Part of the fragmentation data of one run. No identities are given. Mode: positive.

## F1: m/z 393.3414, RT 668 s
m/z	norm. int.
151.0559	569
157.1767	733
184.8857	556
327.2221	569
333.2098	594
353.3476	607
390.2923	594
391.2012	759
391.2807	999
391.3189	860

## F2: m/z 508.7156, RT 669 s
m/z	norm. int.
254.2891	172
256.2661	263
284.2921	160
437.8439	177
442.3088	169
442.7748	192
469.3308	999
470.3315	842
471.1040	217
506.7212	169

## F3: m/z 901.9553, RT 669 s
m/z	norm. int.
226.9508	178
362.9252	118
455.3123	999
456.3184	180
457.3210	130
469.3288	961
470.3302	371
593.2788	175
594.2747	116
899.6859	100

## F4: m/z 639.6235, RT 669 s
m/z	norm. int.
181.0559	437
226.9531	630
258.1544	437
259.1272	520
283.2628	999
303.1422	479
362.9235	428
480.4386	705
569.3194	495
637.3561	554

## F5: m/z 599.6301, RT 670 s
m/z	norm. int.
216.0983	463
226.9515	790
260.0496	463
279.1922	663
343.2206	572
344.2281	472
457.1402	491
565.8530	491
596.3821	999
597.3849	990

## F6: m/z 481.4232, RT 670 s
m/z	norm. int.
150.0241	231
194.0904	166
237.0860	185
243.2780	174
328.3561	166
426.1881	201
441.2957	999
442.2987	238
447.8371	182
479.3951	261

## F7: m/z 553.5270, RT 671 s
m/z	norm. int.
209.0198	182
210.0254	102
253.0485	121
441.2154	187
497.2770	999
498.2806	349
508.5414	196
509.5493	96
551.3563	430
551.6323	107

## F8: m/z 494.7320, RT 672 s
m/z	norm. int.
153.0893	106
158.9657	113
226.9509	513
242.2818	184
270.3087	118
294.9307	163
359.0426	106
362.9258	144
455.3118	999
456.3153	253

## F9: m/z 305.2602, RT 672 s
m/z	norm. int.
95.0877	451
121.1002	512
172.0975	561
221.1048	609
224.1330	524
239.0934	609
303.1092	512
303.1428	999
303.1715	475
305.2573	512

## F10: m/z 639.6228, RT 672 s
m/z	norm. int.
200.9522	544
216.9322	544
226.9485	999
283.2562	633
364.9331	871
539.6422	723
569.3112	693
637.3887	574
637.4338	881
637.5406	544

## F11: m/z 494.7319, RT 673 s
m/z	norm. int.
149.0219	489
163.0426	202
226.9499	380
289.1804	227
307.1967	283
309.1365	187
330.6899	184
455.3124	999
456.3179	215
492.3010	190

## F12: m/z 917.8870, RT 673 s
m/z	norm. int.
226.9506	107
329.1676	81
469.3273	999
470.3333	336
521.2570	75
538.2584	206
565.2460	95
566.2480	120
639.2776	199
640.2782	73

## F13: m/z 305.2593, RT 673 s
m/z	norm. int.
95.0803	615
165.0100	876
165.1634	846
195.7853	907
259.0786	892
277.1884	723
297.7543	661
301.1320	753
303.1014	584
303.1398	999

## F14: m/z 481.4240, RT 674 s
m/z	norm. int.
158.1509	219
189.1302	193
217.0678	197
242.2800	210
319.1769	245
331.1713	206
341.2444	206
371.1106	197
441.2982	999
442.3000	315

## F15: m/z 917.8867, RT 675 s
m/z	norm. int.
469.3308	999
470.3316	307
537.2482	87
538.2574	180
539.2615	110
565.2465	145
566.2509	137
621.2703	120
639.2805	225
640.2822	87

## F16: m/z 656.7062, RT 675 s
m/z	norm. int.
226.9547	390
275.1691	252
291.1929	243
348.2508	999
349.2547	403
447.9153	227
494.5680	269
587.4669	235
639.3984	235
653.4046	520

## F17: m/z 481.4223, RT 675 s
m/z	norm. int.
127.1640	177
161.0575	220
214.0830	212
226.9467	201
435.2878	189
441.2988	999
441.3825	201
462.5102	287
479.2757	181
479.3433	185

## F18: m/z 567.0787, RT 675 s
m/z	norm. int.
158.9648	478
226.9517	999
265.2103	163
294.9397	145
362.9280	484
363.9314	251
430.9112	634
431.9212	143
464.5365	130
565.4246	167

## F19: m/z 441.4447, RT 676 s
m/z	norm. int.
198.2017	75
242.2870	77
371.1687	108
372.1653	94
390.3993	75
438.1193	72
438.2450	83
438.5027	999
439.2395	175
439.5055	729

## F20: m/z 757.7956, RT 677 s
m/z	norm. int.
122.0973	317
303.1252	311
307.2239	670
314.1395	323
355.0673	497
469.3280	347
470.3294	407
685.5137	311
688.5126	311
755.4575	999

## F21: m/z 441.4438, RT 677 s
m/z	norm. int.
158.9579	68
241.0924	44
259.1365	47
271.0055	53
371.1555	120
438.2293	96
438.5028	999
439.2917	72
439.3443	78
439.5055	531

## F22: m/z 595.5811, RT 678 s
m/z	norm. int.
148.1161	579
150.1244	439
226.9477	439
237.1825	812
268.2981	784
294.9339	486
525.2855	999
592.3881	542
593.3630	644
593.4217	626

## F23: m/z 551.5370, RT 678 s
m/z	norm. int.
209.0205	800
253.0491	666
278.2823	397
283.0602	461
332.1029	429
481.2632	999
508.5448	897
509.5507	410
534.5271	858
549.4196	506

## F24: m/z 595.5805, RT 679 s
m/z	norm. int.
129.9860	587
226.9487	706
237.1997	641
250.8531	587
362.9242	782
469.3769	565
525.2792	630
526.2874	728
593.3648	619
593.4108	999

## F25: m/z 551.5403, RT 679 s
m/z	norm. int.
165.1263	568
209.0254	767
253.0450	725
278.2870	904
284.3097	610
481.2601	694
508.5446	999
509.5429	852
535.3542	557
549.4045	841

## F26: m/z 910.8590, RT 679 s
m/z	norm. int.
226.9499	187
362.9293	131
430.9137	146
469.3270	999
470.3329	339
537.2468	125
581.2131	201
631.2509	453
632.2581	202
839.4855	170

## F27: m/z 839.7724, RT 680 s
m/z	norm. int.
158.9663	206
226.9503	999
430.9086	293
566.8891	280
583.2531	550
584.2583	249
634.8685	230
702.8607	196
771.4842	249
837.5872	277

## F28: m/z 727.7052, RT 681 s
m/z	norm. int.
129.9884	536
159.0808	520
195.1429	910
213.1807	512
226.9518	747
307.2181	999
437.2814	431
685.4283	487
686.4281	439
725.4468	943

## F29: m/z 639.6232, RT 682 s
m/z	norm. int.
122.1001	999
129.9873	623
226.9486	827
283.2590	752
313.1710	548
368.2111	548
437.2190	590
569.3127	881
637.3478	612
637.4375	709

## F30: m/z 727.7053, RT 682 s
m/z	norm. int.
212.1390	805
270.9694	999
336.1619	850
438.2722	790
552.2859	775
592.5107	894
708.3032	790
724.5782	969
725.4002	775
725.5909	805

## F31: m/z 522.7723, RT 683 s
m/z	norm. int.
122.0947	345
295.9341	289
307.2330	327
312.3276	999
456.3180	295
477.2029	302
488.3292	339
490.7990	308
492.5639	377
519.3613	440

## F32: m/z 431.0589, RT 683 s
m/z	norm. int.
158.9707	146
165.0906	141
177.1137	91
226.9504	999
294.9388	143
302.2624	98
374.2530	85
415.2545	107
429.3180	449
429.3710	340

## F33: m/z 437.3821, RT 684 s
m/z	norm. int.
149.0246	336
155.0659	320
188.9908	376
222.0328	376
389.8598	416
403.3600	360
434.2036	416
434.2856	999
435.2099	480
435.2845	783

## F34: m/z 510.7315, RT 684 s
m/z	norm. int.
256.2599	151
258.2787	93
441.2949	144
469.3268	999
470.3281	465
471.1010	163
492.5689	98
507.8029	128
508.3386	128
508.5419	588

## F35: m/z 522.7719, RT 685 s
m/z	norm. int.
122.1015	606
173.0787	515
388.8552	838
423.1879	515
450.8712	515
455.2419	474
455.3112	999
475.3145	525
483.3467	656
520.4062	495

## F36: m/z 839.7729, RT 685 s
m/z	norm. int.
226.9518	999
362.9298	417
430.9123	751
498.9016	243
566.8887	414
583.2524	691
702.8596	391
771.4945	505
835.5823	305
837.5728	368

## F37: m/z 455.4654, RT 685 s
m/z	norm. int.
111.1183	406
184.8873	436
188.0403	368
223.1344	391
231.0865	436
255.2818	330
394.4389	375
412.3073	661
452.5164	781
453.5237	999

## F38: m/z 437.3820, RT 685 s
m/z	norm. int.
184.8949	816
252.0399	774
252.8755	717
302.2489	999
303.0243	745
320.8629	717
367.1927	788
371.1841	774
397.1902	703
435.2956	999

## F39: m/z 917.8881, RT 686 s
m/z	norm. int.
226.9506	691
469.3367	535
538.2561	589
551.2744	464
552.2797	638
565.2469	999
566.2440	558
579.2585	393
639.2825	691
640.2896	522

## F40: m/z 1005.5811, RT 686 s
m/z	norm. int.
223.1260	68
226.9516	245
317.2011	71
341.0472	68
348.2429	72
430.9121	75
866.5231	82
885.5493	82
1003.2516	999
1003.7004	72

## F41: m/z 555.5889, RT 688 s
m/z	norm. int.
135.1176	366
165.1258	411
343.2209	398
345.2368	869
509.5465	392
523.3765	542
551.6395	503
552.3663	999
553.3680	659
553.4537	353

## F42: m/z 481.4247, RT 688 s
m/z	norm. int.
202.0663	349
221.1476	295
248.1351	349
291.1585	309
321.2036	315
433.3506	322
441.2987	999
466.3774	328
478.3084	342
479.2410	416

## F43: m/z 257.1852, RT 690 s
m/z	norm. int.
65.8888	697
124.9143	999
133.0899	942
156.0787	754
168.1434	924
177.1151	754
195.1181	735
239.1482	924
255.1166	905

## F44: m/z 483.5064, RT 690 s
m/z	norm. int.
129.9886	131
207.0693	94
226.9522	192
441.2982	256
442.2958	109
443.3201	108
480.5418	141
481.2624	999
481.3277	94
481.5447	152

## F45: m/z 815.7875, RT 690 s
m/z	norm. int.
221.2570	443
226.9472	999
319.7253	391
362.9235	736
539.2568	353
558.4153	420
591.5021	533
739.1891	481
813.5333	548
813.6364	488

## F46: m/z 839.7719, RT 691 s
m/z	norm. int.
159.0027	228
227.0080	764
301.2883	217
431.0252	322
432.0304	240
499.0311	296
567.0308	398
583.3970	999
772.6835	249
837.8259	258

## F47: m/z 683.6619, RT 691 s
m/z	norm. int.
141.1293	249
291.2266	394
374.3662	245
383.3174	319
613.4891	498
613.6315	999
614.6382	954
615.6332	257
680.7839	232
681.6246	311

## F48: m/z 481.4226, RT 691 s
m/z	norm. int.
207.0981	170
225.1836	193
245.0063	170
285.1603	158
413.3702	201
433.4379	162
441.4063	999
442.4063	280
478.4102	170
479.3712	438

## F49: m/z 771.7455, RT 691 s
m/z	norm. int.
122.1239	246
159.0050	175
227.0083	999
307.2993	203
361.3250	256
363.0189	270
431.0197	243
499.0295	371
500.0286	300
567.0264	240

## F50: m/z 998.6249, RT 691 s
m/z	norm. int.
149.0817	330
281.1227	419
355.1558	955
356.1573	999
359.1195	583
371.1927	741
372.1921	477
429.1932	312
445.2310	429
505.2361	319

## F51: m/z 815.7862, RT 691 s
m/z	norm. int.
140.9946	530
226.1611	610
227.0101	999
285.3182	460
380.0089	672
538.3986	778
591.6417	884
601.5240	468
762.5114	522
781.1982	460

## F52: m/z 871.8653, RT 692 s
m/z	norm. int.
159.0431	122
227.0670	215
431.1266	190
455.5408	152
533.5168	304
534.5234	198
567.1754	186
592.5645	720
593.5707	999
594.5758	267

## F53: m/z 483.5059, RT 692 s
m/z	norm. int.
163.0183	149
289.8664	168
413.4754	179
441.5213	522
442.5238	190
443.5162	236
452.9092	152
481.5047	999
481.7620	241
483.5109	238

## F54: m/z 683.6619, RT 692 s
m/z	norm. int.
227.0695	355
244.0631	436
279.3407	320
389.0549	299
480.5800	335
613.6541	517
613.7916	999
614.7870	502
680.8160	355
681.8038	304

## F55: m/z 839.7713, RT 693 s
m/z	norm. int.
159.0413	166
227.0670	999
363.1120	197
431.1284	208
555.5045	166
567.1761	312
583.5497	503
635.2004	195
703.2234	393
771.8970	181

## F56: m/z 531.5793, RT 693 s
m/z	norm. int.
159.0491	388
227.0699	678
251.2568	544
279.3323	500
325.2249	447
403.4543	440
528.8239	708
529.5853	753
529.6937	999
529.8277	552

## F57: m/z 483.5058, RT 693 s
m/z	norm. int.
173.1670	77
441.5181	261
442.5255	97
453.5308	86
453.9887	74
463.4218	67
480.7550	160
480.8033	77
481.5059	999
481.8025	137

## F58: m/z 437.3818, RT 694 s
m/z	norm. int.
152.0471	610
163.1185	713
172.2072	597
321.0284	727
341.6986	571
369.1407	675
371.3507	597
371.3850	558
372.3546	584
434.5097	999

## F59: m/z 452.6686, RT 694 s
m/z	norm. int.
287.2920	613
365.3229	546
371.3477	666
386.3690	573
393.4074	626
413.4700	999
439.4970	626
450.4293	653
450.4896	653
450.7594	559

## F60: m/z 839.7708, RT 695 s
m/z	norm. int.
227.0657	999
363.1118	462
431.1335	390
499.1565	263
567.1746	576
583.5495	820
584.5540	404
703.2188	474
771.8853	411
838.0995	283

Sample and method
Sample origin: Cyanobacteria
MS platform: maXis
Preparation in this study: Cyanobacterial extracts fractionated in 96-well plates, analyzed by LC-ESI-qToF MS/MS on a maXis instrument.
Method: LC-ESI-qToF MS/MS, maXis
Dataset: Cyanobacteria
